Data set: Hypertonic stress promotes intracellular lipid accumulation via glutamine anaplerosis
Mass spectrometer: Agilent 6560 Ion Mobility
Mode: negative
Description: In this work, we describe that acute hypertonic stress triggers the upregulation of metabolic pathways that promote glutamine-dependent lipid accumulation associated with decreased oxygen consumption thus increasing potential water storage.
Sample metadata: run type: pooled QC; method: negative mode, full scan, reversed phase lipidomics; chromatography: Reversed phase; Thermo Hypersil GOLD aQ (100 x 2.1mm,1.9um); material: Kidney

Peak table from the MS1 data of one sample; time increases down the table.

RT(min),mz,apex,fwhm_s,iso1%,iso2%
10.10,459.017,1.0e4,90,-,-
10.10,337.009,9.6e3,11,-,-
10.10,244.984,9.1e3,10,-,-
10.10,681.031,8.6e3,10,-,-
10.11,862.581,2.4e4,25,52,-
10.11,817.502,1.7e4,17,56,-
10.11,371.010,1.3e4,84,-,-
10.11,271.018,8.2e3,7,-,-
10.13,345.009,1.1e4,100,-,-
10.13,294.999,1.0e4,9,-,-
10.13,270.999,9.3e3,7,-,-
10.13,789.546,8.0e3,57,-,-
10.14,767.488,8.7e3,30,-,-
10.14,774.530,8.1e3,21,-,-
10.16,269.002,1.4e4,213,-,-
10.16,254.988,1.2e4,26,-,-
10.16,387.012,1.1e4,8,-,-
10.16,581.026,1.1e4,249,-,-
10.16,265.009,8.7e3,25,-,-
10.18,236.998,1.4e4,323,-,-
10.18,343.007,1.1e4,139,-,-
10.18,336.999,1.0e4,11,-,-
10.18,407.012,9.0e3,13,-,-
10.19,325.002,1.2e4,104,-,-
10.19,274.994,1.0e4,4,-,-
10.21,879.503,1.3e4,9,51,-
10.21,273.010,1.2e4,52,-,-
10.21,230.988,1.2e4,71,-,-
10.21,577.519,8.0e3,17,-,-
10.23,419.015,1.3e4,133,-,-
10.23,393.010,1.1e4,71,-,-
10.23,305.020,9.9e3,10,-,-
10.23,295.003,9.3e3,34,-,-
10.24,445.016,1.2e4,109,-,-
10.24,844.573,1.0e4,27,54,-
10.26,407.013,1.0e4,16,-,-
10.26,867.518,9.3e3,11,57,-
10.26,409.009,8.9e3,18,-,-
10.28,311.296,2.3e4,8,28,-
10.28,780.519,1.1e4,25,52,-
10.28,296.997,1.0e4,12,-,-
10.28,527.027,1.0e4,9,-,-
10.28,649.033,9.6e3,153,-,-
10.28,212.998,8.4e3,108,-,-
10.28,297.015,8.1e3,11,-,-
10.29,319.003,1.5e4,242,-,-
10.29,475.020,1.0e4,126,-,-
10.29,461.019,9.9e3,137,-,-
10.29,222.999,9.5e3,211,-,-
10.29,228.991,8.6e3,74,-,-
10.31,369.003,1.1e4,17,-,-
10.31,843.520,1.1e4,18,58,-
10.31,257.003,1.1e4,308,-,-
10.33,915.599,2.1e4,8,59,-
10.33,1191.771,1.7e4,7,75,-
10.33,391.007,1.5e4,98,-,-
10.33,247.001,1.3e4,240,-,-
10.33,415.015,1.2e4,325,-,-
10.33,335.006,1.2e4,239,-,-
10.33,353.009,1.2e4,196,-,-
10.33,477.020,1.1e4,326,-,-
10.33,471.013,1.0e4,8,-,-
10.33,597.033,1.0e4,8,-,-
10.34,226.997,1.5e4,205,-,-
10.34,280.999,1.4e4,29,-,-
10.34,283.004,1.1e4,75,-,-
10.34,285.001,1.1e4,140,-,-
10.36,333.010,1.3e4,143,-,-
10.36,264.991,1.1e4,72,-,-
10.36,489.019,1.0e4,29,-,-
10.36,251.003,8.8e3,85,-,-
10.38,585.028,9.5e3,320,-,-
10.38,538.492,8.9e3,15,-,-
10.38,243.005,7.8e3,17,-,-
10.39,244.996,1.1e4,29,-,-
10.39,479.021,1.1e4,322,-,-
10.39,797.047,8.8e3,326,-,-
10.39,797.517,8.5e3,14,-,-
10.39,207.001,7.8e3,10,-,-
10.41,381.009,1.2e4,99,-,-
10.41,395.011,1.2e4,96,-,-
10.41,591.030,1.1e4,321,-,-
10.41,461.017,1.0e4,17,-,-
10.43,291.006,1.9e4,225,-,-
10.43,242.989,1.3e4,19,-,-
10.43,417.013,1.2e4,68,-,-
10.43,435.014,1.2e4,109,-,-
10.43,397.013,1.1e4,64,-,-
10.44,192.991,1.3e4,267,-,-
10.44,511.023,1.2e4,262,-,-
10.44,597.028,1.2e4,77,-,-
10.44,561.027,1.1e4,328,-,-
10.44,671.037,1.1e4,316,-,-
10.44,507.023,1.0e4,126,-,-
10.44,705.039,1.0e4,318,-,-
10.44,343.002,9.7e3,9,-,-
10.44,272.996,8.6e3,9,-,-
10.44,521.493,8.3e3,10,-,-
10.46,377.010,1.1e4,63,-,-
10.46,577.027,1.1e4,322,-,-
